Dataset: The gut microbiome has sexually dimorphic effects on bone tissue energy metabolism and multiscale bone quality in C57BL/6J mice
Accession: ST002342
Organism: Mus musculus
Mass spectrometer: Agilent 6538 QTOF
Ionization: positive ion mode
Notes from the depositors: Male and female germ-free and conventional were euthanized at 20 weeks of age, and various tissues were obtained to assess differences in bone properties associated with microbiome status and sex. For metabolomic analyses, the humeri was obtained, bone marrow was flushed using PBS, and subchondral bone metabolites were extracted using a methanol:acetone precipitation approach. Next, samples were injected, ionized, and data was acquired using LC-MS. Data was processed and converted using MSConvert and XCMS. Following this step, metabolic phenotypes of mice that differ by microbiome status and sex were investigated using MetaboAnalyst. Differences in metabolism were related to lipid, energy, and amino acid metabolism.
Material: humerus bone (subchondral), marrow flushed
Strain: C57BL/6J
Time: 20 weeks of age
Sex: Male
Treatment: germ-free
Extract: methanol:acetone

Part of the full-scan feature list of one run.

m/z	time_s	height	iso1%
126.961	699	3.2e3	-
110.974	699	1.4e3	-
250.174	699	1.2e3	-
132.099	699	1.1e3	-
124.160	701	1.1e3	-
162.939	702	8.6e2	-
120.968	703	3.7e3	-
301.134	703	1.6e3	-
148.906	703	1.1e3	-
114.088	703	1.0e3	-
137.962	705	2.7e3	-
213.886	705	1.9e3	-
220.932	705	1.4e3	-
132.899	705	1.2e3	-
130.155	706	2.0e3	-
241.882	706	1.4e3	-
301.140	706	1.2e3	-
116.947	706	1.0e3	-
243.882	707	9.4e2	-
140.911	709	2.0e3	-
285.276	709	1.9e3	-
221.874	709	1.4e3	-
132.063	710	1.5e3	-
220.880	710	1.5e3	-
241.877	710	1.2e3	-
193.923	711	1.7e3	-
124.202	711	7.4e2	-
166.128	714	2.1e3	-
257.828	714	1.4e3	-
120.964	716	2.9e3	-
126.062	716	1.0e3	-
111.943	717	2.5e3	-
125.960	718	1.2e3	-
353.263	720	2.0e3	-
241.882	720	1.5e3	-
158.972	721	1.7e3	-
197.915	721	1.6e3	-
161.977	721	1.5e3	-
213.881	721	1.4e3	-
113.935	721	1.4e3	-
162.123	722	2.0e3	-
226.152	722	1.2e3	-
178.884	722	8.5e2	-
137.958	724	2.7e3	-
204.884	724	1.9e3	-
172.089	724	1.1e3	-
166.133	725	1.5e3	-
152.901	725	1.2e3	-
289.119	725	9.9e2	-
130.155	726	1.6e3	-
116.928	726	1.2e3	-
173.076	726	1.1e3	-
100.939	728	1.2e3	-
241.877	729	2.0e3	-
128.960	729	1.1e3	-
324.886	729	1.1e3	-
146.077	729	9.3e2	-
217.103	731	3.8e3	-
126.961	731	2.4e3	-
166.128	731	1.8e3	-
201.883	731	1.8e3	-
197.910	731	1.6e3	-
214.838	731	1.4e3	-
114.088	731	1.4e3	-
193.923	731	1.2e3	-
100.928	732	1.9e3	-
172.861	732	1.2e3	-
140.915	733	1.2e3	-
124.175	733	7.3e2	-
132.899	735	1.7e3	-
134.940	735	7.7e2	-
175.118	736	1.3e3	-
134.891	737	1.1e3	-
236.851	737	1.0e3	-
137.102	739	3.0e3	-
305.148	739	1.8e3	-
250.174	739	1.2e3	-
245.127	739	9.1e2	-
105.940	740	1.8e3	-
111.943	740	1.6e3	-
157.886	741	1.6e3	-
564.109	741	1.5e3	-
161.977	741	1.4e3	-
175.915	743	1.4e3	-
301.134	744	1.5e3	-
120.968	746	2.5e3	-
213.881	746	1.6e3	-
113.939	746	1.5e3	-
265.881	746	1.3e3	-
220.875	746	1.2e3	-
125.960	746	1.2e3	-
120.078	746	1.2e3	-
221.874	746	9.8e2	-
132.003	747	1.9e3	-
102.053	747	1.4e3	-
110.067	747	1.4e3	-
140.915	747	1.3e3	-
214.838	747	1.0e3	-
267.113	748	1.1e3	-
109.099	748	1.0e3	-
115.956	750	3.2e3	-
220.927	750	1.2e3	-
124.160	750	1.0e3	-
132.099	750	9.1e2	-
139.104	751	1.4e3	-
100.939	751	1.2e3	-
120.964	752	2.5e3	-
160.176	752	1.2e3	-
217.097	754	4.3e3	-
108.957	754	3.2e3	-
141.953	754	2.6e3	-
295.188	755	1.6e3	-
289.119	755	1.3e3	-
158.972	755	1.2e3	-
240.839	755	1.2e3	-
297.164	756	1.3e3	-
193.923	756	9.7e2	-
124.202	756	6.7e2	-
120.968	758	2.8e3	-
174.143	759	2.5e3	-
148.906	759	1.2e3	-
158.066	761	7.6e2	-
102.127	763	1.7e3	-
236.851	763	1.1e3	-
175.915	765	1.4e3	-
305.154	766	1.8e3	-
130.982	766	1.4e3	-
172.093	766	9.9e2	-
217.097	767	4.1e3	-
134.940	767	1.4e3	-
134.891	769	2.0e3	-
213.881	769	1.4e3	-
125.960	769	1.3e3	-
137.962	770	3.1e3	-
120.964	770	2.5e3	-
301.134	770	1.6e3	-
126.997	770	1.6e3	-
213.886	770	1.5e3	-
102.940	771	1.3e3	-
198.909	771	8.2e2	-
111.943	773	1.6e3	-
204.889	773	1.6e3	-
220.932	773	1.5e3	-
123.154	773	9.8e2	-
123.054	774	1.7e3	-
193.991	774	7.6e2	-
204.884	775	1.3e3	-
285.271	777	2.3e3	-
175.118	777	9.6e2	-
115.960	780	2.1e3	-
134.093	780	1.5e3	-
240.839	780	8.3e2	-
215.119	781	1.3e3	-
160.176	781	1.2e3	-
132.899	781	1.1e3	-
201.883	784	1.3e3	-
110.056	784	8.2e2	-
100.074	785	1.1e3	-
262.918	786	1.6e3	-
217.103	788	4.7e3	-
114.955	788	2.1e3	-
100.939	788	1.5e3	-
126.961	789	2.1e3	-
148.110	789	2.0e3	-
245.095	789	1.4e3	-
113.939	789	1.3e3	-
152.901	789	1.3e3	-
108.080	790	2.5e3	-
107.006	792	8.8e2	-
193.991	792	7.8e2	-
137.106	793	3.1e3	-
295.188	793	1.4e3	-
102.053	793	1.4e3	-
99.998	793	1.0e3	-
110.067	793	9.4e2	-
301.134	795	1.7e3	-
110.956	795	1.1e3	-
109.987	795	1.0e3	-
164.925	796	2.3e3	-
134.093	796	2.0e3	-
1559.910	796	1.4e3	-
161.977	797	1.2e3	-
241.877	799	1.1e3	-
158.066	799	1.0e3	-
100.939	799	9.8e2	-
114.088	799	9.7e2	-
285.271	800	1.7e3	-
197.910	800	1.3e3	-
158.963	800	1.2e3	-
149.021	800	7.6e2	-
175.915	801	1.3e3	-
161.981	803	1.3e3	-
114.951	804	1.9e3	-
111.943	804	1.7e3	-
132.099	804	1.3e3	-
172.861	805	8.4e2	-
150.127	807	1.8e3	-
138.994	807	1.1e3	-
220.880	807	1.1e3	-
193.991	807	1.0e3	-
221.874	807	7.5e2	-
102.127	808	1.7e3	-
121.086	808	1.4e3	-
116.928	808	1.3e3	-
218.915	808	9.6e2	-
241.877	811	1.1e3	-
245.095	812	1.8e3	-
111.940	812	1.8e3	-
141.957	812	1.7e3	-
126.062	812	1.1e3	-
161.977	814	1.6e3	-
158.972	814	1.5e3	-
120.968	815	1.9e3	-
160.176	815	1.3e3	-
214.136	816	1.3e3	-
285.276	818	2.6e3	-
259.108	818	1.2e3	-
114.918	819	1.6e3	-
102.937	819	1.3e3	-
105.940	819	1.2e3	-
213.886	819	1.1e3	-
150.127	820	1.5e3	-
143.991	822	2.0e3	-
161.101	822	1.1e3	-
230.884	823	1.9e3	-
285.271	823	1.6e3	-
124.152	823	1.6e3	-
116.973	823	1.4e3	-
126.997	823	1.3e3	-
381.291	823	1.2e3	-
295.188	823	1.2e3	-
288.918	825	1.5e3	-
201.883	825	1.1e3	-
102.940	826	1.3e3	-
106.062	826	1.2e3	-
116.928	826	9.8e2	-
305.154	827	1.9e3	-
120.078	827	1.3e3	-
124.986	827	1.2e3	-
240.953	827	1.0e3	-
114.088	827	9.2e2	-
113.935	829	1.3e3	-
239.234	829	1.1e3	-
126.062	829	9.6e2	-
160.176	829	9.2e2	-
114.955	830	1.9e3	-
120.968	831	2.7e3	-
110.956	831	1.3e3	-
128.948	831	1.3e3	-
126.965	833	1.5e3	-
220.880	833	1.2e3	-
141.953	834	2.4e3	-
269.129	834	1.0e3	-
134.093	835	1.9e3	-
102.937	835	1.7e3	-
166.128	837	1.7e3	-
197.910	837	1.3e3	-
301.134	838	1.9e3	-
142.945	840	1.9e3	-
116.928	840	1.6e3	-
128.960	840	1.6e3	-
175.915	840	1.4e3	-
138.994	840	1.3e3	-
139.002	840	1.3e3	-
121.086	840	9.7e2	-
425.210	840	7.8e2	-
276.886	840	7.5e2	-
215.119	841	9.8e2	-
110.974	844	1.2e3	-
381.291	845	1.3e3	-
162.123	845	1.2e3	-
285.276	846	2.4e3	-
130.982	846	1.3e3	-
137.106	848	2.5e3	-
305.148	848	1.5e3	-
241.877	848	1.2e3	-
123.007	849	9.1e2	-
126.062	849	8.0e2	-
100.074	850	1.6e3	-
239.234	850	1.1e3	-
175.118	852	9.0e2	-
126.965	855	2.4e3	-
114.914	855	2.1e3	-
220.932	855	1.7e3	-
141.957	855	1.5e3	-
105.940	855	1.3e3	-
1521.953	856	1.1e3	-
160.176	857	1.5e3	-
295.188	857	1.3e3	-
134.891	857	9.4e2	-
250.174	857	9.1e2	-
217.103	859	4.5e3	-
123.007	859	1.0e3	-
114.955	861	2.2e3	-
120.078	861	1.9e3	-
100.939	861	1.2e3	-
114.951	863	1.6e3	-
381.291	863	1.5e3	-
226.152	863	9.7e2	-
231.905	864	2.4e3	-
243.936	864	1.5e3	-
158.946	864	1.2e3	-
113.939	864	1.2e3	-
305.239	864	1.1e3	-
297.164	865	1.3e3	-
110.067	865	1.1e3	-
168.946	865	1.0e3	-
240.953	867	1.5e3	-
259.108	867	1.0e3	-
132.099	868	1.2e3	-
108.957	869	2.9e3	-
126.997	869	1.8e3	-
1243.942	869	9.5e2	-
148.110	871	1.9e3	-
161.977	871	1.6e3	-
285.271	872	2.0e3	-
128.948	872	1.5e3	-
134.093	872	1.4e3	-
162.123	872	1.3e3	-
200.901	872	8.2e2	-
174.143	874	2.1e3	-
126.957	874	1.9e3	-
105.940	874	1.5e3	-
116.928	874	1.4e3	-
166.128	874	9.8e2	-
141.957	875	2.1e3	-
220.927	875	1.6e3	-
267.113	875	1.2e3	-
262.918	876	1.1e3	-
139.104	876	1.0e3	-
230.884	878	1.9e3	-
126.961	878	1.6e3	-
111.940	878	1.5e3	-
305.154	879	1.9e3	-
148.906	879	1.2e3	-
258.247	879	1.0e3	-
160.176	879	1.0e3	-
201.883	879	8.8e2	-
215.119	880	1.5e3	-
114.088	880	1.4e3	-
126.062	880	9.4e2	-
218.915	883	1.6e3	-
123.139	883	1.1e3	-
220.932	886	1.8e3	-
112.987	886	1.1e3	-
256.902	886	9.7e2	-
212.140	887	1.7e3	-
100.074	889	1.5e3	-
168.951	889	1.1e3	-
109.987	889	1.1e3	-
297.158	889	1.0e3	-
137.106	890	2.9e3	-
150.123	890	2.0e3	-
102.127	890	1.8e3	-
142.945	890	1.7e3	-
132.063	890	1.5e3	-
1243.958	890	1.3e3	-
240.958	890	1.1e3	-
143.991	893	2.3e3	-
102.123	893	1.3e3	-
319.219	893	1.2e3	-
102.937	893	1.0e3	-
116.973	894	1.6e3	-
220.927	894	1.4e3	-
262.918	894	1.3e3	-
1521.941	894	9.8e2	-
166.128	895	1.5e3	-
285.276	897	2.4e3	-
134.093	897	1.3e3	-
162.916	897	1.2e3	-
246.857	897	8.4e2	-
120.964	898	2.5e3	-
240.953	898	1.4e3	-
116.928	898	1.3e3	-
134.891	898	1.2e3	-
126.062	899	1.4e3	-
193.991	899	1.4e3	-
110.067	899	1.2e3	-
300.910	899	1.1e3	-
239.234	901	1.1e3	-
160.176	902	1.4e3	-
270.912	902	1.2e3	-
158.972	904	1.9e3	-
142.945	904	1.7e3	-
152.115	904	1.7e3	-
297.164	904	1.2e3	-
109.099	904	1.1e3	-
289.119	904	1.1e3	-
143.995	905	2.4e3	-
105.068	905	1.2e3	-
111.940	906	1.8e3	-
158.959	906	1.4e3	-
141.957	908	1.9e3	-
132.099	908	1.3e3	-
120.078	908	1.0e3	-
250.174	909	1.0e3	-
114.955	910	1.7e3	-
102.951	910	1.4e3	-
218.915	910	1.3e3	-
137.000	912	2.0e3	-
